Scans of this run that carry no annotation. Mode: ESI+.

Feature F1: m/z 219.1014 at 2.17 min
189.0908 ... 999, 174.0673 ... 500, 219.1013 ... 405, 201.0907 ... 402, 159.0803 ... 307, 131.0854 ... 294, 190.0941 ... 273, 175.0737 ... 210,
157.0647 ... 207, 141.0696 ... 196, 129.0698 ... 161, 169.0644 ... 155, 186.0673 ... 123, 202.0942 ... 122

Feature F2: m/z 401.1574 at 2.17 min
204.0756 ... 999, 401.1565 ... 643, 153.0180 ... 531, 114.0915 ... 81, 189.0521 ... 73, 205.0801 ... 51, 330.1096 ... 50, 101.0600 ... 42,
335.6501 ... 39, 77.8753 ... 36

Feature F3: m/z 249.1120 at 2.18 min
249.1117 ... 999, 159.0802 ... 817, 187.0750 ... 575, 204.0777 ... 378, 131.0854 ... 335, 189.0905 ... 301, 161.0958 ... 271, 129.0698 ... 218,
231.1011 ... 193, 157.0646 ... 185, 171.0797 ... 174, 216.0781 ... 119, 170.0720 ... 117, 143.0856 ... 94

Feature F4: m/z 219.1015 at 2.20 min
189.0907 ... 999, 219.1012 ... 456, 174.0673 ... 454, 201.0906 ... 400, 159.0802 ... 321, 131.0854 ... 293, 157.0645 ... 206, 141.0695 ... 166,
175.0748 ... 157, 129.0698 ... 144, 169.0643 ... 140, 186.0673 ... 137, 190.0940 ... 91, 158.0720 ... 71

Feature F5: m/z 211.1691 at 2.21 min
109.1013 ... 999, 135.1167 ... 631, 95.0857 ... 310, 179.0703 ... 195, 137.0959 ... 195, 119.0856 ... 182, 69.0703 ... 180, 107.0856 ... 178,
133.1011 ... 168, 81.0703 ... 165, 175.1477 ... 162, 193.1585 ... 150, 109.0648 ... 120, 151.1478 ... 105

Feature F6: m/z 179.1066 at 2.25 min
179.1065 ... 999, 133.1011 ... 545, 107.0857 ... 305, 161.0959 ... 267, 134.9560 ... 137, 93.0702 ... 122, 150.9508 ... 119, 105.0701 ... 87,
174.9849 ... 77, 121.0648 ... 54, 119.0854 ... 52, 157.0107 ... 48, 152.9663 ... 41, 134.1045 ... 40

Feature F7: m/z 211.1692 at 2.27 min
109.1013 ... 999, 135.1168 ... 730, 95.0858 ... 316, 119.0856 ... 196, 133.1011 ... 188, 137.0960 ... 183, 107.0857 ... 171, 175.1480 ... 161,
69.0704 ... 152, 81.0703 ... 146, 151.1479 ... 146, 109.0651 ... 136, 123.0804 ... 128, 83.0496 ... 116

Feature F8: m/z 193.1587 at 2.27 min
135.1167 ... 999, 193.1586 ... 801, 109.1014 ... 701, 175.1480 ... 474, 119.0856 ... 472, 95.0859 ... 369, 133.1012 ... 332, 123.0805 ... 298,
107.0857 ... 290, 121.1012 ... 273, 137.0960 ... 267, 105.0700 ... 209, 83.0496 ... 202, 133.0649 ... 200

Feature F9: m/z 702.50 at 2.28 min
701.4934 ... 999, 702.4965 ... 878

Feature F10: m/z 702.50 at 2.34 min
702.4959 ... 999, 65.4344 ... 15

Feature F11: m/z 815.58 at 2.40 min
815.5804 ... 999, 286.0164 ... 5

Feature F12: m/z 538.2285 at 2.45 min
137.0596 ... 999, 291.1010 ... 148, 163.0752 ... 140, 131.0491 ... 112, 323.1277 ... 90, 341.1390 ... 89, 85.0288 ... 70, 263.1060 ... 61,
305.1172 ... 46, 138.0630 ... 40, 114.0915 ... 33, 177.0541 ... 32, 292.1057 ... 26

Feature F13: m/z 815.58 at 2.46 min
815.5799 ... 999, 770.3301 ... 7, 312.1782 ... 6, 130.1482 ... 6, 174.9000 ... 6, 228.0294 ... 6, 70.0321 ... 5

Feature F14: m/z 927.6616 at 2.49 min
927.6609 ... 999

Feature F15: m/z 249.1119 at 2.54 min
249.1118 ... 999, 159.0803 ... 721, 187.0752 ... 522, 204.0780 ... 347, 131.0855 ... 342, 189.0908 ... 282, 161.0959 ... 244, 231.1013 ... 204,
129.0699 ... 200, 171.0802 ... 169, 157.0646 ... 166, 216.0779 ... 120, 199.0750 ... 101, 143.0854 ... 87

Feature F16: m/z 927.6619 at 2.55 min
927.6603 ... 999

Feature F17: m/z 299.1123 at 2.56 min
95.0494 ... 999, 113.0597 ... 918, 141.0542 ... 429, 67.0547 ... 301, 123.0441 ... 279, 111.0441 ... 273, 139.0387 ... 218, 83.0494 ... 201,
217.0859 ... 167, 251.0912 ... 159, 263.0900 ... 159, 85.0652 ... 143, 189.0908 ... 136, 233.0809 ... 135

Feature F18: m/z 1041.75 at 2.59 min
1041.7473 ... 999, 1040.7451 ... 813

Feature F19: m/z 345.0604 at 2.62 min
313.0337 ... 999, 330.0364 ... 948, 345.0599 ... 748, 314.0387 ... 206, 285.0389 ... 127, 331.0399 ... 120, 315.0130 ... 114, 329.0287 ... 51,
312.0262 ... 31, 286.0448 ... 28

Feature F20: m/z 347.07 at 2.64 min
314.0372 ... 999, 331.0398 ... 942, 315.0406 ... 338, 332.0418 ... 306, 347.0656 ... 269, 316.0163 ... 140, 286.0423 ... 136, 313.0326 ... 115,
330.0342 ... 93, 114.0914 ... 77, 287.0458 ... 39, 317.0187 ... 38, 316.0468 ... 30, 285.0381 ... 28

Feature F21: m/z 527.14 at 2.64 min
374.0843 ... 999, 230.0419 ... 595, 375.0877 ... 455, 379.0994 ... 368, 170.0211 ... 344, 527.1343 ... 294, 337.0888 ... 149, 175.0361 ... 135,
114.0913 ... 133, 380.1014 ... 132, 231.0465 ... 122, 227.0518 ... 111, 185.0419 ... 72, 171.0240 ... 69

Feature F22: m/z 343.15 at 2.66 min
161.0594 ... 999, 175.0750 ... 795, 297.1118 ... 645, 299.1270 ... 471, 311.1270 ... 378, 293.1166 ... 340, 265.0854 ... 313, 137.0595 ... 273,
284.1036 ... 178, 233.0955 ... 176, 261.0901 ... 164, 310.1194 ... 143, 267.1012 ... 140, 265.1215 ... 138

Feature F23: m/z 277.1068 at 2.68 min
277.1065 ... 999, 231.1011 ... 713, 216.0779 ... 419, 170.0723 ... 381, 171.0797 ... 185, 198.0672 ... 156, 199.0751 ... 113, 143.0850 ... 83,
159.0799 ... 81, 187.0748 ... 75, 203.0696 ... 73, 128.0617 ... 63, 173.0594 ... 61, 153.0697 ... 54

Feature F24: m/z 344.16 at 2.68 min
313.0335 ... 999, 330.0363 ... 879, 161.0593 ... 321, 175.0751 ... 293, 297.1116 ... 175, 299.1271 ... 129, 285.0387 ... 108, 265.0854 ... 106,
311.1268 ... 106, 315.0122 ... 103, 114.0913 ... 97, 137.0594 ... 97, 293.1165 ... 91, 298.1147 ... 87

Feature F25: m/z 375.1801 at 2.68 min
137.0594 ... 999, 167.0700 ... 419, 163.0752 ... 271, 131.0493 ... 153, 175.0749 ... 92, 133.0646 ... 84, 114.0914 ... 80, 151.0750 ... 71,
161.0595 ... 67, 193.0855 ... 63, 107.0491 ... 60, 135.0804 ... 57, 327.1220 ... 35, 138.0623 ... 31

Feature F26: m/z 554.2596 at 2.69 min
137.0594 ... 999, 299.1266 ... 756, 153.0179 ... 439, 161.0596 ... 360, 175.0745 ... 319, 114.0916 ... 280, 311.1277 ... 186, 297.1109 ... 155,
343.1527 ... 134, 325.1423 ... 129, 177.0910 ... 78, 154.0216 ... 78, 163.0754 ... 74, 293.1161 ... 74

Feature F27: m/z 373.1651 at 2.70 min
175.0753 ... 999, 191.0702 ... 631, 327.1227 ... 400, 309.1118 ... 282, 167.0701 ... 238, 329.1383 ... 238, 177.0909 ... 211, 341.1377 ... 201,
131.0490 ... 156, 114.0915 ... 143, 314.1139 ... 136, 310.1191 ... 113, 323.1276 ... 112, 295.0966 ... 112

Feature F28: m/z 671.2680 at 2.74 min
189.0520 ... 999, 444.1746 ... 264, 190.0595 ... 175, 429.1522 ... 120, 445.1799 ... 60, 671.2655 ... 52, 114.0916 ... 22, 124.0396 ... 21

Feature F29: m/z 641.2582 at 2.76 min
189.0518 ... 999, 444.1742 ... 374, 429.1523 ... 141, 190.0587 ... 115, 641.2529 ... 108, 63.9235 ... 93, 445.1803 ... 71, 63.9274 ... 66,
114.0912 ... 63, 153.0178 ... 48, 137.0596 ... 43

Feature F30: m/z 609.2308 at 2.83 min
412.1483 ... 999, 394.1371 ... 327, 397.1244 ... 325, 609.2276 ... 240, 382.1380 ... 237, 413.1545 ... 201, 114.0912 ... 184, 234.0860 ... 129,
383.1462 ... 66, 379.1117 ... 62, 363.1206 ... 54, 411.1408 ... 52, 367.1138 ... 43, 364.1258 ... 36

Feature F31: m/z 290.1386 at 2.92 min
272.1273 ... 999, 218.0807 ... 583, 290.1379 ... 346, 273.1306 ... 127, 206.0806 ... 76, 219.0840 ... 48, 164.0703 ... 45, 230.0804 ... 36,
257.1034 ... 36, 254.1169 ... 31

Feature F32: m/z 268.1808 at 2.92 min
74.0968 ... 999, 195.0912 ... 462, 268.1801 ... 139, 175.1225 ... 112, 196.0949 ... 45, 75.1001 ... 21

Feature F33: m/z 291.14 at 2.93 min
272.1276 ... 999, 218.0809 ... 634, 273.1308 ... 409, 219.0842 ... 165, 291.1415 ... 125, 206.0808 ... 78, 164.0703 ... 72, 257.1040 ... 47,
230.0808 ... 45, 274.1331 ... 33, 254.1174 ... 32, 244.1330 ... 22, 207.0844 ... 20

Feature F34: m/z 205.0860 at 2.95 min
145.0647 ... 999, 173.0596 ... 598, 117.0700 ... 424, 155.0602 ... 158, 190.0623 ... 128, 115.0542 ... 96, 205.0855 ... 80, 146.0681 ... 71,
161.0596 ... 60, 63.9805 ... 56, 174.0628 ... 53, 84.9603 ... 28, 118.0734 ... 22, 103.0545 ... 21

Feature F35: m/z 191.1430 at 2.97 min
191.1426 ... 999, 109.1012 ... 722, 173.1321 ... 572, 135.0802 ... 572, 107.0857 ... 488, 121.1012 ... 451, 131.0854 ... 381, 133.1010 ... 312,
71.0496 ... 267, 147.1164 ... 204, 105.0698 ... 173, 149.1319 ... 154, 123.0803 ... 151, 109.0648 ... 134

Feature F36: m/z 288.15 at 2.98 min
195.0913 ... 999, 288.1488 ... 621, 94.0653 ... 99, 196.0947 ... 93

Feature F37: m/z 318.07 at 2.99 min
302.0415 ... 999, 303.0447 ... 269, 318.0682 ... 200, 301.0336 ... 25, 304.0472 ... 22, 274.0463 ... 21

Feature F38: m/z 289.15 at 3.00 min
195.0912 ... 999, 289.1519 ... 228, 196.0947 ... 221, 94.0653 ... 104, 272.1273 ... 98, 218.0806 ... 63, 92.0496 ... 24

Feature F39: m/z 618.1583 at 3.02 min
374.0836 ... 999, 230.0421 ... 402, 471.1258 ... 304, 618.1534 ... 237, 170.0208 ... 235, 114.0912 ... 157, 429.1150 ... 84, 267.0616 ... 74,
266.0546 ... 60, 375.0853 ... 59, 316.1033 ... 45, 472.1248 ... 43, 432.1100 ... 39, 200.9392 ... 35

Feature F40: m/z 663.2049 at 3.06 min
663.2036 ... 999, 381.1303 ... 506, 159.0411 ... 253, 64.9918 ... 252, 305.0618 ... 134, 382.1339 ... 59, 114.0912 ... 56, 137.0594 ... 54,
366.1050 ... 47, 169.0475 ... 40, 487.9880 ... 40, 209.7707 ... 36, 160.1780 ... 33

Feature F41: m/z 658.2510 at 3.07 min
121.0283 ... 999, 139.0386 ... 174, 265.0700 ... 78, 153.0182 ... 74, 137.0594 ... 66, 81.0340 ... 59, 114.0914 ... 37, 109.0283 ... 32,
587.1705 ... 21

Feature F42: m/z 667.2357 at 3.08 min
440.1440 ... 999, 425.1197 ... 262, 205.0466 ... 193, 667.2357 ... 122, 441.1473 ... 63, 114.0911 ... 49, 450.7231 ... 38, 228.1576 ... 31,
556.8728 ... 29, 153.0171 ... 28, 175.2262 ... 27, 79.9032 ... 27, 123.0690 ... 25

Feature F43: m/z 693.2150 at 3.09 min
693.2155 ... 999, 381.1311 ... 551, 159.0416 ... 316, 146.0598 ... 314, 114.0912 ... 142, 190.0237 ... 127, 335.0750 ... 101, 172.0382 ... 75,
321.9938 ... 65, 104.1227 ... 51

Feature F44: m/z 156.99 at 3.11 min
125.0023 ... 999, 115.9640 ... 699, 106.9920 ... 683, 97.0077 ... 320, 74.9379 ... 206, 133.9743 ... 151, 78.9974 ... 111, 126.9551 ... 89,
92.9482 ... 75, 53.9397 ... 60, 110.0714 ... 56, 133.9497 ... 46, 144.9655 ... 34, 72.9374 ... 32

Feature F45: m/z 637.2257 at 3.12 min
440.1427 ... 999, 63.9845 ... 592, 425.1187 ... 284, 441.1458 ... 174, 637.2199 ... 149, 175.0361 ... 70, 114.0914 ... 69, 95.0678 ... 39,
60.9020 ... 36, 154.8982 ... 36, 100.1220 ... 35, 329.9694 ... 34

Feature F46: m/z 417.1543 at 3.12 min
167.0698 ... 999, 181.0490 ... 601, 191.0696 ... 294, 173.0595 ... 247, 131.0487 ... 94, 163.0744 ... 83, 114.0910 ... 69, 168.0729 ... 41,
233.0803 ... 39, 205.0852 ... 23, 103.0542 ... 23, 137.0593 ... 22

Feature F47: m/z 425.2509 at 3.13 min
425.2502 ... 999, 114.0914 ... 303, 329.9231 ... 38, 50.9792 ... 37, 305.1932 ... 34, 297.9405 ... 34, 349.2884 ... 34

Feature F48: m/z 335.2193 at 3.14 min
335.2184 ... 999, 78.9667 ... 34, 317.2060 ... 33, 53.0391 ... 25

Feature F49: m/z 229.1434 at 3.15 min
109.1012 ... 999, 67.0547 ... 710, 57.0340 ... 142, 81.0701 ... 109, 83.0857 ... 93, 110.1045 ... 89, 119.0852 ... 89, 229.1425 ... 88,
173.1171 ... 86, 95.0856 ... 42, 59.0497 ... 41, 85.0652 ... 37, 114.0911 ... 37, 69.0705 ... 36

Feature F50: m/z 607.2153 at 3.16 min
410.1327 ... 999, 395.1101 ... 208, 607.2125 ... 148, 411.1352 ... 133, 65.9518 ... 56, 114.0915 ... 53, 410.0820 ... 52, 65.9484 ... 43,
298.7121 ... 33, 443.9856 ... 30, 372.3369 ... 28, 149.9881 ... 27, 191.9366 ... 26, 207.9827 ... 26

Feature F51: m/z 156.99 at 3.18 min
125.0024 ... 999, 115.9640 ... 727, 106.9920 ... 653, 97.0078 ... 276, 74.9380 ... 194, 133.9743 ... 154, 78.9974 ... 107, 126.9553 ... 73,
92.9483 ... 60, 53.9397 ... 58, 110.0714 ... 49, 133.9498 ... 41, 72.9376 ... 40, 113.9637 ... 32

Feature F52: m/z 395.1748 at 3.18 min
98.0966 ... 999, 311.1165 ... 561, 182.1536 ... 160, 312.1193 ... 54, 99.0999 ... 28, 294.0887 ... 27, 96.0809 ... 26, 395.1743 ... 23

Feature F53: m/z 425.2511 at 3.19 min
425.2503 ... 999, 114.0913 ... 177, 326.0631 ... 27, 97.0655 ... 25, 207.0269 ... 25, 61.0016 ... 23, 204.8238 ... 22

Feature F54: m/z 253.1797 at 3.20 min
99.0443 ... 999, 71.0496 ... 130, 159.1165 ... 118, 119.0856 ... 116, 95.0494 ... 86, 121.1011 ... 67, 100.0475 ... 43, 177.1271 ... 40,
81.0703 ... 29, 175.1480 ... 26, 139.1115 ... 21, 135.1165 ... 21, 93.0700 ... 20

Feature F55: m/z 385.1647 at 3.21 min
310.1194 ... 999, 354.1455 ... 344, 311.1229 ... 132, 339.1224 ... 54, 355.1521 ... 50, 295.0953 ... 26, 114.0913 ... 24, 307.0954 ... 24

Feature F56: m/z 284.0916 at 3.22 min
269.0678 ... 999, 284.0913 ... 865, 270.0711 ... 121

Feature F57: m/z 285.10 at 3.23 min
269.0678 ... 999, 270.0711 ... 346, 271.0731 ... 28

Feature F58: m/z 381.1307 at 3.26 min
159.0414 ... 999, 160.0448 ... 131, 107.0106 ... 109, 114.0912 ... 93, 149.0578 ... 77, 187.9645 ... 64, 73.0584 ... 59

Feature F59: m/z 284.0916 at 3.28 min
269.0679 ... 999, 284.0914 ... 976, 270.0712 ... 103

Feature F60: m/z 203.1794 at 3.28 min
203.1792 ... 999, 147.1166 ... 946, 105.0701 ... 587, 133.1011 ... 510, 95.0858 ... 474, 119.0856 ... 462, 109.1013 ... 436, 161.1323 ... 318,
81.0703 ... 244, 107.0857 ... 215, 121.1012 ... 210, 69.0704 ... 147, 123.1168 ... 115, 93.0702 ... 108

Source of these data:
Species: Euphorbiaceae
Mass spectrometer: Q-Exactive Plus
Preparation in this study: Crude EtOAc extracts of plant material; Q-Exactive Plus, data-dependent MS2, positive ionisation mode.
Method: Q-Exactive Plus, ddMS2, positive mode
Extract: ethyl acetate
Material: plant crude extract
Setting: New Caledonia
Data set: New Caledonian Euphorbiaceae part1
